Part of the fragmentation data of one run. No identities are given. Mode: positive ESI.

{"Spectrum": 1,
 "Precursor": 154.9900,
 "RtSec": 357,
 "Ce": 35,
 "masses": [113.864],
 "heights": [100]}

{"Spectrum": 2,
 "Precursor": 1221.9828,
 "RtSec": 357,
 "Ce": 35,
 "masses": [667.154, 778.236, 878.066, 889.967, 978.046, 979.234, 990.039, 1070.105, 1090.041, 1091.285],
 "heights": [5, 14, 21, 16, 21, 14, 52, 5, 100, 11]}

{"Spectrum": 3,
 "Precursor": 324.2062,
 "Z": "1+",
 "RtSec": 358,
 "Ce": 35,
 "masses": [212.169, 268.138],
 "heights": [4, 100]}

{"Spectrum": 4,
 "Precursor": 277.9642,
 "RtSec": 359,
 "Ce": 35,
 "masses": [195.099, 206.988, 232.010, 235.163, 236.235, 236.945, 249.178, 254.906, 259.201, 260.036],
 "heights": [5, 4, 12, 100, 30, 55, 4, 5, 28, 26]}

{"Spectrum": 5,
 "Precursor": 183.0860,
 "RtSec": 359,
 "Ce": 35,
 "masses": [141.877, 147.030, 165.008],
 "heights": [100, 8, 15]}

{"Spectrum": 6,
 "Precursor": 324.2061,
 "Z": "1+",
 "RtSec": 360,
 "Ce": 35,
 "masses": [212.078, 268.165],
 "heights": [4, 100]}

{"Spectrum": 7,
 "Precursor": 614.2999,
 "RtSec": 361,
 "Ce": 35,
 "masses": [515.973, 531.847, 550.547, 554.722, 584.115, 591.099, 593.120, 595.344, 604.995, 611.035],
 "heights": [17, 25, 19, 22, 21, 100, 51, 31, 33, 28]}

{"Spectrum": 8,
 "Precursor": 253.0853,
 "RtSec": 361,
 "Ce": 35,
 "masses": [127.138, 128.995, 150.998, 197.113, 207.027, 212.001, 217.027, 225.163, 235.094, 237.954],
 "heights": [20, 10, 50, 14, 22, 15, 8, 22, 100, 11]}

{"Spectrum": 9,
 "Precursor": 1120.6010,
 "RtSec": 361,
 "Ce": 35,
 "masses": [554.602, 777.867, 878.283, 990.230, 1086.592, 1111.354],
 "heights": [53, 28, 41, 71, 100, 96]}

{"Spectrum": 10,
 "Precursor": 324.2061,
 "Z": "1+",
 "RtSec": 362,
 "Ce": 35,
 "masses": [212.154, 268.168],
 "heights": [4, 100]}

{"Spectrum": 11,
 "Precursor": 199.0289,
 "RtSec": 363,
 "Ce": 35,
 "masses": [68.959, 80.955, 82.971, 93.062, 94.972, 96.964, 107.056, 111.078, 121.130, 157.900],
 "heights": [11, 12, 24, 12, 14, 23, 14, 12, 12, 100]}

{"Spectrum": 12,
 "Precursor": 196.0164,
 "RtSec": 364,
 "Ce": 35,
 "masses": [138.057, 138.967, 152.031, 154.863, 168.126, 172.848, 177.036, 178.092],
 "heights": [58, 8, 3, 100, 5, 5, 3, 10]}

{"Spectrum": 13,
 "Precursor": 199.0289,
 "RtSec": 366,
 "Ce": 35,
 "masses": [68.969, 81.017, 82.995, 93.060, 94.875, 97.011, 107.032, 111.085, 121.073, 157.990],
 "heights": [14, 13, 22, 11, 15, 24, 15, 14, 12, 100]}

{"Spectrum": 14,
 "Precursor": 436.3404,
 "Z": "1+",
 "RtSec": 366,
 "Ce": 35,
 "masses": [149.049, 278.738, 390.434, 391.106, 395.146, 417.865, 427.394],
 "heights": [6, 4, 21, 100, 5, 8, 6]}

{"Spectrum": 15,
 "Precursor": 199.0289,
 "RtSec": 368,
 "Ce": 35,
 "masses": [68.898, 81.025, 83.048, 95.068, 97.010, 107.081, 111.078, 121.070, 157.911, 180.985],
 "heights": [13, 10, 19, 10, 19, 13, 13, 8, 100, 11]}

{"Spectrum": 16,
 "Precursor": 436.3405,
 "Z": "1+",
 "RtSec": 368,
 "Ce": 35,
 "masses": [149.001, 278.810, 390.337, 390.984, 394.654],
 "heights": [5, 3, 7, 100, 7]}

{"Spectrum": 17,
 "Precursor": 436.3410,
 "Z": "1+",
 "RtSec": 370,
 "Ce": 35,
 "masses": [149.071, 390.209, 391.039, 395.340],
 "heights": [4, 5, 100, 9]}

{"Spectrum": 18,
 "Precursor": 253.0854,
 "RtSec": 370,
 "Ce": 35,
 "masses": [81.053, 151.021, 193.105, 197.136, 207.096, 211.118, 211.944, 217.239, 224.968, 234.961],
 "heights": [9, 71, 15, 19, 16, 10, 33, 15, 30, 100]}

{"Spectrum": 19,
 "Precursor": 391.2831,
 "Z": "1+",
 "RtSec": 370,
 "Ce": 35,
 "masses": [149.014, 150.051, 166.937, 168.012, 279.191, 280.120, 345.949, 350.893, 374.162, 375.118],
 "heights": [100, 55, 12, 6, 21, 35, 14, 14, 18, 13]}

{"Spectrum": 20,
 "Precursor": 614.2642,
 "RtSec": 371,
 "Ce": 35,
 "masses": [323.378, 338.178, 528.326, 572.866, 573.811, 577.939, 595.839, 600.772, 602.121, 606.391],
 "heights": [40, 35, 55, 51, 34, 41, 100, 38, 74, 39]}

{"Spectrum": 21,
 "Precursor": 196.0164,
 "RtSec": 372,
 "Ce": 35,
 "masses": [137.962, 139.037, 151.028, 151.890, 154.932, 168.040, 172.903, 177.057, 178.048],
 "heights": [74, 8, 5, 8, 100, 5, 4, 4, 13]}

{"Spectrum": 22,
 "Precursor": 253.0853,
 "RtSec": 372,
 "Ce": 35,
 "masses": [127.009, 151.070, 176.931, 197.153, 207.130, 211.999, 217.062, 225.228, 234.960, 237.945],
 "heights": [12, 55, 10, 18, 16, 23, 14, 24, 100, 9]}

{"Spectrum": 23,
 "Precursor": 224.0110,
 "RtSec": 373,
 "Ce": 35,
 "masses": [178.118, 182.990, 195.042, 196.124, 200.940, 205.174, 206.096, 206.997, 208.076, 209.106],
 "heights": [6, 100, 7, 7, 6, 16, 21, 30, 16, 6]}

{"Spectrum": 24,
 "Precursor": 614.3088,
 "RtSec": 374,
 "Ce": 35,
 "masses": [333.183, 400.759, 495.980, 534.134, 539.575, 572.119, 581.282, 595.984, 596.967, 602.278],
 "heights": [26, 47, 22, 56, 18, 30, 34, 35, 49, 100]}

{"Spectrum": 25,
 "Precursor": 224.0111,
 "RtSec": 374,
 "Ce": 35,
 "masses": [178.123, 182.959, 195.012, 196.210, 200.860, 205.156, 206.157, 207.072, 208.145, 209.868],
 "heights": [11, 100, 7, 6, 4, 11, 16, 19, 20, 6]}

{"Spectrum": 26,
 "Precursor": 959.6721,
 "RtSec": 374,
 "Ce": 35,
 "masses": [803.595, 923.224],
 "heights": [100, 17]}

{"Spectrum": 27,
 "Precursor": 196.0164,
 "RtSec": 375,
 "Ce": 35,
 "masses": [137.984, 139.028, 151.869, 153.045, 154.873, 168.028, 172.816, 175.162, 177.029, 178.088],
 "heights": [69, 13, 8, 4, 100, 8, 6, 4, 4, 12]}

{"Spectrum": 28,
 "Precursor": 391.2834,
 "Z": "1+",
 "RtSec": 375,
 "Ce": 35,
 "masses": [149.048, 150.048, 167.202, 168.071, 260.200, 279.085, 280.107, 345.833, 350.932, 374.000],
 "heights": [100, 37, 15, 9, 5, 16, 16, 5, 9, 32]}

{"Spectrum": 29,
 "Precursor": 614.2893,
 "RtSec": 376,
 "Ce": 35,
 "masses": [257.010, 461.174, 525.800, 556.975, 568.211, 572.888, 581.236, 590.941, 597.556, 603.150],
 "heights": [50, 29, 30, 32, 85, 65, 47, 46, 100, 53]}

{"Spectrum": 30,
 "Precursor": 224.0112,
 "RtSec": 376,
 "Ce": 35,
 "masses": [153.096, 178.082, 182.942, 194.938, 196.064, 200.858, 205.237, 206.170, 207.032, 208.045],
 "heights": [7, 14, 100, 7, 8, 8, 18, 25, 31, 16]}

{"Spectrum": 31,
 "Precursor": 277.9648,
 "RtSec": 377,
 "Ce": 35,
 "masses": [195.098, 219.200, 222.154, 231.214, 235.186, 236.162, 237.000, 249.094, 259.117, 259.998],
 "heights": [4, 5, 5, 14, 100, 23, 51, 7, 9, 17]}

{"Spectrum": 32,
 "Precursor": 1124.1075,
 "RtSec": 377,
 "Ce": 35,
 "masses": [736.148, 971.196, 973.375, 991.889, 1084.911],
 "heights": [95, 19, 33, 100, 97]}

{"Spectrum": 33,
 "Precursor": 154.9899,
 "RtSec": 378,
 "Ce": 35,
 "masses": [113.859],
 "heights": [100]}

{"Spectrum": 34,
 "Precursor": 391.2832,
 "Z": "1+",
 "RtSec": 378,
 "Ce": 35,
 "masses": [148.947, 149.931, 167.031, 168.107, 279.077, 280.057, 303.123, 317.858, 361.312, 374.290],
 "heights": [100, 49, 20, 9, 12, 23, 6, 7, 9, 12]}

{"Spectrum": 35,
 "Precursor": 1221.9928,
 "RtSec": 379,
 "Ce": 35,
 "masses": [778.203, 878.050, 879.306, 890.205, 978.157, 978.954, 990.123, 990.927, 1090.111, 1091.001],
 "heights": [13, 21, 12, 34, 33, 8, 61, 9, 100, 6]}

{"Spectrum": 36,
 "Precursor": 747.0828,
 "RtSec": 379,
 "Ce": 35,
 "masses": [475.870, 674.753, 683.049, 684.918, 699.224, 721.668, 728.899, 744.521],
 "heights": [21, 24, 37, 20, 46, 24, 100, 16]}

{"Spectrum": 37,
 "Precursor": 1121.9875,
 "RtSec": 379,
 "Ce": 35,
 "masses": [666.222, 667.224, 778.068, 790.026, 878.120, 879.094, 890.139, 891.380, 990.104, 991.255],
 "heights": [4, 6, 25, 7, 29, 10, 28, 7, 100, 24]}

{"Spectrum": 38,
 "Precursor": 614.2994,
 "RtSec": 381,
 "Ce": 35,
 "masses": [473.793, 553.608, 567.614, 570.368, 575.080, 577.231, 577.860, 593.929, 595.786, 596.498],
 "heights": [30, 31, 21, 17, 100, 30, 38, 92, 75, 22]}

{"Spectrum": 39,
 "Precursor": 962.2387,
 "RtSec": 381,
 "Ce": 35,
 "masses": [868.607, 910.473, 925.868, 926.713, 943.991],
 "heights": [63, 100, 65, 78, 95]}

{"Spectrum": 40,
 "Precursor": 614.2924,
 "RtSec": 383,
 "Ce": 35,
 "masses": [367.061, 534.587, 552.518, 567.652, 572.129, 579.173, 587.634, 592.836, 596.111, 604.236],
 "heights": [58, 45, 51, 82, 100, 52, 62, 100, 54, 48]}

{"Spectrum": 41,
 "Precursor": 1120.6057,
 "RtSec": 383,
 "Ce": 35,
 "masses": [990.517, 1001.680],
 "heights": [67, 100]}

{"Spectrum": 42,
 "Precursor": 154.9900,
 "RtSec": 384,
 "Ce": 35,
 "masses": [113.884],
 "heights": [100]}

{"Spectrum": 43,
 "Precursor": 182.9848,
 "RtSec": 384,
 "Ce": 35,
 "masses": [141.835, 147.043, 164.944],
 "heights": [100, 5, 10]}

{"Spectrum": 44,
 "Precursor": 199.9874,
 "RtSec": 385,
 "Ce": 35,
 "masses": [158.895],
 "heights": [100]}

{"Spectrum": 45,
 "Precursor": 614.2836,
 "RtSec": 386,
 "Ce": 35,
 "masses": [555.240, 560.900, 568.051, 568.783, 585.858, 586.565, 591.174, 595.991, 596.904, 610.835],
 "heights": [34, 32, 59, 39, 32, 100, 60, 49, 28, 88]}

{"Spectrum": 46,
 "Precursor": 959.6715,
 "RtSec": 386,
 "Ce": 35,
 "masses": [689.895, 847.284, 877.482, 950.696],
 "heights": [40, 12, 100, 52]}

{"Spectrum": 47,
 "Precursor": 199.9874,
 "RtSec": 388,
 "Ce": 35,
 "masses": [158.856],
 "heights": [100]}

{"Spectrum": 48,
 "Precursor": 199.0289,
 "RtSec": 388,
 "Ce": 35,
 "masses": [69.044, 80.949, 82.986, 93.019, 94.985, 96.954, 107.073, 111.029, 120.936, 158.025],
 "heights": [16, 14, 29, 16, 16, 38, 18, 17, 18, 100]}

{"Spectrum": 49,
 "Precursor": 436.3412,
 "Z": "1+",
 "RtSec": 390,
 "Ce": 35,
 "masses": [148.913, 278.977, 391.252, 395.219, 430.096],
 "heights": [5, 4, 100, 4, 3]}

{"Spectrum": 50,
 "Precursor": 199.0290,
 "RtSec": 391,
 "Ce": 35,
 "masses": [68.989, 80.915, 83.046, 92.942, 95.040, 96.980, 106.972, 111.034, 121.036, 157.918],
 "heights": [14, 17, 27, 16, 15, 30, 18, 16, 17, 100]}

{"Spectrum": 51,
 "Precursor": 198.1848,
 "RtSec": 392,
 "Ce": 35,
 "masses": [69.033, 81.018, 83.066, 93.025, 95.064, 96.972, 106.987, 121.009, 157.031, 180.099],
 "heights": [49, 44, 100, 42, 44, 94, 49, 48, 89, 51]}

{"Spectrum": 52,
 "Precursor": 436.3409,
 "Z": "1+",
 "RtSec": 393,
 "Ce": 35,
 "masses": [148.996, 390.467, 391.084, 394.838, 417.733],
 "heights": [5, 19, 100, 6, 4]}

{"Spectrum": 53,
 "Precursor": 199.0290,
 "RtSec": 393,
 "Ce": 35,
 "masses": [69.028, 81.045, 82.990, 93.049, 95.036, 96.986, 107.080, 110.973, 121.115, 158.001],
 "heights": [16, 15, 26, 12, 11, 27, 13, 16, 16, 100]}

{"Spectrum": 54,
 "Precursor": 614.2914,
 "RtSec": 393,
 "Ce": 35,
 "masses": [396.989, 470.167, 533.959, 567.845, 569.763, 574.212, 584.297, 595.413, 597.204, 605.372],
 "heights": [25, 28, 17, 24, 21, 51, 45, 100, 22, 57]}

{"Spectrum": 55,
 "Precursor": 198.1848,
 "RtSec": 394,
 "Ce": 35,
 "masses": [68.963, 80.962, 83.037, 95.086, 96.938, 106.947, 110.924, 121.002, 156.987, 179.972],
 "heights": [41, 47, 93, 40, 83, 66, 43, 48, 100, 54]}

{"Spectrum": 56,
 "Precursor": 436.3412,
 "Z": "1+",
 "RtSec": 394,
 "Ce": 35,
 "masses": [149.002, 278.824, 390.979, 417.942],
 "heights": [3, 3, 100, 5]}

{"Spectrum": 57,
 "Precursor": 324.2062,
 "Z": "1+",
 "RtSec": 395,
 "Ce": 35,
 "masses": [212.131, 268.154, 269.177],
 "heights": [4, 83, 100]}

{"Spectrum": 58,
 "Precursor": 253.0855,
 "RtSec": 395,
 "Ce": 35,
 "masses": [127.048, 151.020, 152.174, 174.993, 177.002, 197.188, 207.062, 211.902, 225.174, 235.014],
 "heights": [32, 48, 13, 11, 13, 40, 11, 31, 29, 100]}

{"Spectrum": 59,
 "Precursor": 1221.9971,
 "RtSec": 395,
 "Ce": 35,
 "masses": [443.148, 765.967, 778.254, 866.168, 878.093, 890.198, 978.153, 990.229, 1090.198, 1091.296],
 "heights": [6, 10, 9, 12, 17, 12, 24, 49, 100, 12]}

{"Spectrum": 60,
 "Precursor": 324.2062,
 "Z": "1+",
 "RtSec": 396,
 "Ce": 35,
 "masses": [268.182, 269.265],
 "heights": [57, 100]}

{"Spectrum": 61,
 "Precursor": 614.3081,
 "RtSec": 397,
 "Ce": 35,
 "masses": [451.984, 569.904, 572.934, 573.990, 575.668, 578.937, 587.105, 591.593, 597.558, 604.504],
 "heights": [18, 26, 34, 26, 26, 45, 31, 48, 28, 100]}

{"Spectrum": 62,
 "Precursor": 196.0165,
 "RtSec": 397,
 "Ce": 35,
 "masses": [138.013, 139.098, 151.102, 151.976, 154.875, 168.069, 172.925, 177.218, 178.073, 178.971],
 "heights": [71, 12, 3, 4, 100, 4, 4, 5, 14, 3]}

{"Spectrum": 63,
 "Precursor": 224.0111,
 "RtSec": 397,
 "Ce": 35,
 "masses": [152.026, 165.089, 178.013, 182.874, 196.072, 200.926, 204.989, 205.922, 207.030, 208.059],
 "heights": [5, 6, 8, 100, 5, 6, 13, 19, 29, 19]}

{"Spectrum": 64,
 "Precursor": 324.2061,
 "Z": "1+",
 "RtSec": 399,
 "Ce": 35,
 "masses": [268.174, 269.265],
 "heights": [57, 100]}

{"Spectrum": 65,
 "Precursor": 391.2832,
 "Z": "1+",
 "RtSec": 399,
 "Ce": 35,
 "masses": [148.971, 150.038, 166.951, 278.937, 279.985, 320.191, 364.337, 365.055, 373.846, 375.290],
 "heights": [100, 57, 26, 20, 27, 8, 8, 7, 17, 7]}

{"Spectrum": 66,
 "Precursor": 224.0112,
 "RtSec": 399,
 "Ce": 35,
 "masses": [153.057, 178.050, 182.892, 195.032, 196.135, 200.927, 205.059, 206.088, 207.048, 208.057],
 "heights": [8, 8, 100, 7, 10, 6, 12, 15, 16, 13]}

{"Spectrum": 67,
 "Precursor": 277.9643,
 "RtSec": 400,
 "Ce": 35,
 "masses": [219.118, 221.013, 231.150, 232.143, 235.263, 236.272, 237.038, 249.276, 259.061, 260.033],
 "heights": [4, 6, 4, 9, 100, 22, 46, 4, 10, 21]}

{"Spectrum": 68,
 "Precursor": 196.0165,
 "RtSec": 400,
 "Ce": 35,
 "masses": [138.023, 139.075, 151.949, 154.823, 172.846, 177.172, 178.166],
 "heights": [83, 11, 5, 100, 4, 7, 14]}

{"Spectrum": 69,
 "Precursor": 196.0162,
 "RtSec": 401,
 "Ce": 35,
 "masses": [137.965, 139.084, 152.033, 154.937, 163.036, 172.912, 175.199, 177.065, 178.077],
 "heights": [65, 13, 7, 100, 3, 3, 3, 5, 10]}

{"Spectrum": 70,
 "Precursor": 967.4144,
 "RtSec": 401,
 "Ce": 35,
 "masses": [920.723, 961.754],
 "heights": [70, 100]}

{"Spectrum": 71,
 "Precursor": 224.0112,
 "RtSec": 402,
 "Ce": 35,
 "masses": [152.002, 153.090, 178.062, 182.900, 201.043, 205.236, 206.085, 207.069, 208.029, 209.016],
 "heights": [6, 9, 14, 100, 12, 12, 15, 36, 22, 9]}

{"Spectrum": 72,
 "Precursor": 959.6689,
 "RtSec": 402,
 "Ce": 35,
 "masses": [758.918, 789.071, 866.109, 928.935, 929.867, 931.753, 941.748, 945.154, 950.607],
 "heights": [75, 100, 98, 79, 41, 28, 62, 30, 30]}

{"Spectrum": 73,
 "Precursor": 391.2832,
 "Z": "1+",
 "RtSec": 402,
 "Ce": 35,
 "masses": [148.971, 150.022, 166.990, 168.108, 261.236, 279.127, 280.119, 345.938, 350.904, 374.449],
 "heights": [100, 57, 13, 10, 7, 15, 26, 8, 11, 8]}

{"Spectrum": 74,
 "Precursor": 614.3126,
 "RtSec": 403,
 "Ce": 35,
 "masses": [449.359, 531.676, 573.389, 582.048, 592.951, 596.139, 596.911, 597.542, 604.970, 606.118],
 "heights": [15, 11, 100, 40, 54, 52, 61, 43, 37, 35]}

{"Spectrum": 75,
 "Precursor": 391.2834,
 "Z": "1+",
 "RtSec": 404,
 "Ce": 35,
 "masses": [148.981, 150.039, 166.984, 167.975, 261.968, 279.038, 348.768, 351.105, 364.286, 374.907],
 "heights": [100, 61, 31, 18, 13, 22, 15, 20, 14, 19]}

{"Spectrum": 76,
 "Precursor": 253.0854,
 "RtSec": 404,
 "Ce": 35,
 "masses": [127.045, 151.021, 197.127, 207.097, 209.159, 211.213, 212.083, 225.181, 232.086, 234.943],
 "heights": [18, 45, 24, 14, 9, 13, 16, 27, 12, 100]}

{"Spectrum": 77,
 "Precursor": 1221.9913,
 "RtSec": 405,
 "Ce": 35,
 "masses": [766.246, 778.334, 878.037, 879.242, 890.258, 978.209, 979.400, 990.202, 1089.539, 1090.178],
 "heights": [9, 6, 19, 4, 8, 23, 5, 39, 4, 100]}

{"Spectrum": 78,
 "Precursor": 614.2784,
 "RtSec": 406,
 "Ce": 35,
 "masses": [487.782, 528.498, 552.483, 568.594, 579.312, 586.857, 592.126, 595.900, 596.806, 605.431],
 "heights": [21, 15, 18, 31, 12, 22, 13, 100, 36, 9]}

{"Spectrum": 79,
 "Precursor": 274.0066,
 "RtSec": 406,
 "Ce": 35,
 "masses": [130.047, 199.048, 228.114, 231.844, 233.032, 246.108, 250.887, 255.318, 256.129, 257.163],
 "heights": [29, 7, 24, 8, 100, 14, 11, 50, 55, 20]}

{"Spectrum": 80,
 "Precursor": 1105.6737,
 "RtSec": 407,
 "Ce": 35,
 "masses": [1032.457],
 "heights": [100]}

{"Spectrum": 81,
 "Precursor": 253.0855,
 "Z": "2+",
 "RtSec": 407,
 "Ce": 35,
 "masses": [151.059, 194.918, 197.038, 207.146, 208.370, 211.001, 212.023, 217.154, 225.248, 235.095],
 "heights": [47, 10, 14, 17, 8, 18, 28, 13, 16, 100]}

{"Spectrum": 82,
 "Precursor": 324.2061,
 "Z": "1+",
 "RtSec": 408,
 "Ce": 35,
 "masses": [212.165, 268.187],
 "heights": [3, 100]}

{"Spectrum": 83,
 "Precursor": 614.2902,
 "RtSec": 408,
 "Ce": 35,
 "masses": [282.936, 371.442, 528.021, 555.506, 572.214, 584.691, 588.476, 593.592, 596.688, 605.926],
 "heights": [57, 41, 42, 100, 38, 49, 70, 85, 41, 32]}

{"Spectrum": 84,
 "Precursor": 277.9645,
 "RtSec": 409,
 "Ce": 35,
 "masses": [221.044, 231.191, 232.104, 235.167, 237.076, 249.050, 254.834, 259.272, 260.126, 269.011],
 "heights": [6, 10, 5, 100, 29, 4, 4, 8, 12, 3]}

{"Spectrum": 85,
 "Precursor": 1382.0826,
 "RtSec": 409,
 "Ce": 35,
 "masses": [1328.065, 1337.018, 1363.089],
 "heights": [26, 24, 100]}

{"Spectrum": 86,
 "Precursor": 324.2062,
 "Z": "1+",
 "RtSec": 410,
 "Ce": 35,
 "masses": [212.091, 268.136],
 "heights": [3, 100]}

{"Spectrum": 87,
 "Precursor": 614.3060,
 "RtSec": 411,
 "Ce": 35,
 "masses": [372.999, 400.273, 527.552, 549.087, 567.845, 572.982, 576.679, 584.738, 594.320, 595.726],
 "heights": [100, 35, 60, 60, 79, 43, 63, 91, 42, 68]}

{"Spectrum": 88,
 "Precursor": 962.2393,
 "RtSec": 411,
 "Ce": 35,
 "masses": [913.438, 916.387, 919.684, 925.705, 953.585],
 "heights": [33, 39, 23, 21, 100]}

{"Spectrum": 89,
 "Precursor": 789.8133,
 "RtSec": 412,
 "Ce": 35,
 "masses": [725.304, 728.641, 733.452, 772.109, 773.929, 780.649],
 "heights": [47, 6, 40, 40, 100, 34]}

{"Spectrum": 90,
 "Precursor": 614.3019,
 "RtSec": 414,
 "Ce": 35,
 "masses": [222.215, 371.816, 485.282, 555.012, 560.706, 572.660, 594.180, 595.890, 604.555, 605.652],
 "heights": [24, 25, 37, 64, 58, 20, 42, 51, 52, 100]}

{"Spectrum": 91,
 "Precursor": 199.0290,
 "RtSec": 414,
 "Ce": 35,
 "masses": [68.912, 81.054, 83.019, 92.984, 95.019, 97.073, 107.040, 110.993, 121.104, 157.970],
 "heights": [14, 16, 22, 12, 14, 21, 11, 20, 18, 100]}

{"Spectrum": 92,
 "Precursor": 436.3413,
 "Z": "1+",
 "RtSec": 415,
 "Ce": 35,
 "masses": [391.010],
 "heights": [100]}

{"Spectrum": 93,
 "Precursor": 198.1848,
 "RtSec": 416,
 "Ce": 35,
 "masses": [68.958, 80.976, 82.932, 93.073, 95.071, 96.974, 106.918, 121.115, 157.002, 179.978],
 "heights": [46, 42, 85, 44, 44, 80, 54, 46, 100, 56]}

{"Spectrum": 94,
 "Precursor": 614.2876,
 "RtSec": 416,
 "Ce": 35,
 "masses": [298.008, 358.299, 469.953, 485.981, 534.670, 553.011, 556.807, 567.677, 591.910, 596.003],
 "heights": [77, 45, 60, 76, 100, 54, 72, 43, 47, 64]}

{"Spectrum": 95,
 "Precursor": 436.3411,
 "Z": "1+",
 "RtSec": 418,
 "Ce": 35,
 "masses": [279.158, 391.012, 395.143],
 "heights": [3, 100, 4]}

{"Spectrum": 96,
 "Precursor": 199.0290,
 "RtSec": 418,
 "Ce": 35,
 "masses": [68.989, 80.912, 82.999, 92.977, 95.030, 96.986, 106.960, 111.131, 121.027, 157.884],
 "heights": [12, 15, 26, 10, 15, 22, 16, 15, 16, 100]}

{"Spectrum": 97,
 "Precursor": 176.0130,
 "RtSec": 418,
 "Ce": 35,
 "masses": [129.995, 133.071, 134.843, 148.032, 152.886, 157.968],
 "heights": [24, 4, 45, 16, 6, 100]}

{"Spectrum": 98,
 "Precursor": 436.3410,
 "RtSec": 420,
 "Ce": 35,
 "masses": [148.854, 390.480, 391.085, 394.914],
 "heights": [4, 17, 100, 5]}

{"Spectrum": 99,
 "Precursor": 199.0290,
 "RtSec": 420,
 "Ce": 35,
 "masses": [69.067, 80.961, 82.981, 93.011, 95.084, 97.065, 107.013, 111.083, 121.006, 157.977],
 "heights": [17, 19, 35, 17, 15, 34, 22, 23, 21, 100]}

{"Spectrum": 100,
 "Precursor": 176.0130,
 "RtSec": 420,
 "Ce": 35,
 "masses": [130.019, 132.949, 134.079, 134.998, 148.084, 154.946, 158.009],
 "heights": [24, 4, 8, 26, 8, 7, 100]}

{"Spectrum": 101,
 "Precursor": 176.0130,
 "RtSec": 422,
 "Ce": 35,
 "masses": [120.047, 130.063, 131.991, 133.081, 134.031, 135.002, 147.182, 148.022, 152.865, 157.928],
 "heights": [5, 20, 4, 5, 5, 33, 5, 14, 7, 100]}

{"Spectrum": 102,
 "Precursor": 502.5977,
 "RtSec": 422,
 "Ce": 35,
 "masses": [443.335, 456.188, 458.736, 459.735, 462.924, 467.103, 474.747, 479.011, 481.547, 490.768],
 "heights": [38, 87, 53, 29, 32, 100, 59, 61, 59, 66]}

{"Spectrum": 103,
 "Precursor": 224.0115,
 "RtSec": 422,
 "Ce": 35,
 "masses": [153.015, 165.075, 178.019, 182.835, 193.134, 196.069, 205.082, 206.016, 207.055, 208.087],
 "heights": [10, 7, 5, 100, 6, 6, 17, 14, 50, 35]}

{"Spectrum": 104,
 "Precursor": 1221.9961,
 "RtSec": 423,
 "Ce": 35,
 "masses": [778.011, 778.982, 877.990, 890.127, 977.961, 990.124, 991.185, 1070.245, 1090.180, 1091.212],
 "heights": [10, 5, 22, 20, 32, 46, 7, 4, 100, 4]}

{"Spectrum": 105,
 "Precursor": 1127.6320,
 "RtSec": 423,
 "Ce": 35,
 "masses": [1083.343],
 "heights": [100]}

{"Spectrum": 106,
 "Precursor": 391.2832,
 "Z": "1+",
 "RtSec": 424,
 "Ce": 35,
 "masses": [148.988, 150.020, 166.893, 278.916, 280.059, 347.188, 350.921, 369.100, 374.107, 380.910],
 "heights": [100, 55, 33, 12, 46, 7, 9, 7, 26, 7]}

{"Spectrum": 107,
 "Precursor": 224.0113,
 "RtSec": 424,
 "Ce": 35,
 "masses": [164.995, 178.008, 182.979, 195.134, 196.141, 200.896, 205.024, 206.005, 207.075, 208.057],
 "heights": [7, 17, 100, 13, 9, 10, 17, 34, 39, 40]}

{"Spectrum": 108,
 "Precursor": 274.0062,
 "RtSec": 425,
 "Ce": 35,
 "masses": [163.793, 217.084, 228.182, 230.103, 231.200, 232.079, 233.090, 246.122, 256.162, 257.290],
 "heights": [22, 24, 31, 27, 33, 22, 100, 24, 88, 25]}

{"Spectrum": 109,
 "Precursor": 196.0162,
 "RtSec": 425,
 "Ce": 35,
 "masses": [137.957, 139.100, 152.078, 154.852, 163.111, 167.203, 168.091, 172.914, 177.133, 178.063],
 "heights": [75, 10, 6, 100, 5, 4, 4, 3, 5, 16]}

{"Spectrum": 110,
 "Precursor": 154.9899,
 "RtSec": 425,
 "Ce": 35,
 "masses": [113.859],
 "heights": [100]}

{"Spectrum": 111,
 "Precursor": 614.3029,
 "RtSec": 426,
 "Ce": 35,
 "masses": [475.086, 534.241, 540.328, 567.919, 568.861, 569.501, 573.188, 585.633, 589.957, 595.807],
 "heights": [40, 28, 38, 10, 55, 8, 100, 15, 16, 22]}

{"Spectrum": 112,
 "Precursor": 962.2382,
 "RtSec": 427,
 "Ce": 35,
 "masses": [919.834, 926.652, 944.679],
 "heights": [62, 100, 25]}

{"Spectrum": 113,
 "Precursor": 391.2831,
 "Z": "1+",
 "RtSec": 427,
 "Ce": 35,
 "masses": [149.034, 149.963, 166.829, 278.823, 280.022, 313.186, 347.108, 350.794, 362.906, 373.783],
 "heights": [100, 38, 17, 14, 19, 5, 11, 12, 6, 6]}

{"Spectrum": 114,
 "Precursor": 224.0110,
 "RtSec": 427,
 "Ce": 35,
 "masses": [165.019, 178.045, 182.818, 195.137, 205.230, 206.039, 207.094, 208.057, 209.028, 210.107],
 "heights": [11, 8, 100, 13, 17, 21, 58, 28, 9, 6]}

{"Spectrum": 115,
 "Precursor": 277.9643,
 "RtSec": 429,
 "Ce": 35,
 "masses": [177.012, 231.045, 231.994, 235.205, 236.779, 250.080, 259.283, 260.104],
 "heights": [3, 5, 5, 100, 39, 5, 12, 12]}

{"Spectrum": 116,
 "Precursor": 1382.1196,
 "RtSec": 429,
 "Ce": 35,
 "masses": [1132.238],
 "heights": [100]}

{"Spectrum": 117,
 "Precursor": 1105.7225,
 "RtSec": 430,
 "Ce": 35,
 "masses": [395.749],
 "heights": [100]}

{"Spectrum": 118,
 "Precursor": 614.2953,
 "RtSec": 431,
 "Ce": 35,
 "masses": [354.855, 469.887, 490.897, 552.996, 581.675, 589.012, 591.732, 596.075, 596.946, 605.832],
 "heights": [15, 33, 15, 15, 16, 26, 42, 73, 100, 66]}

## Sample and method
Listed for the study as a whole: Petroselinum crispum, blank sample
Mass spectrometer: LTQ-FT (Thermo Fisher Scientific)
Sample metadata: treatment: cultivation shelf grown; tissue: root; cultivar: Paramount; organism: Petroselinum crispum
Study: LC-MS analysis of parsley
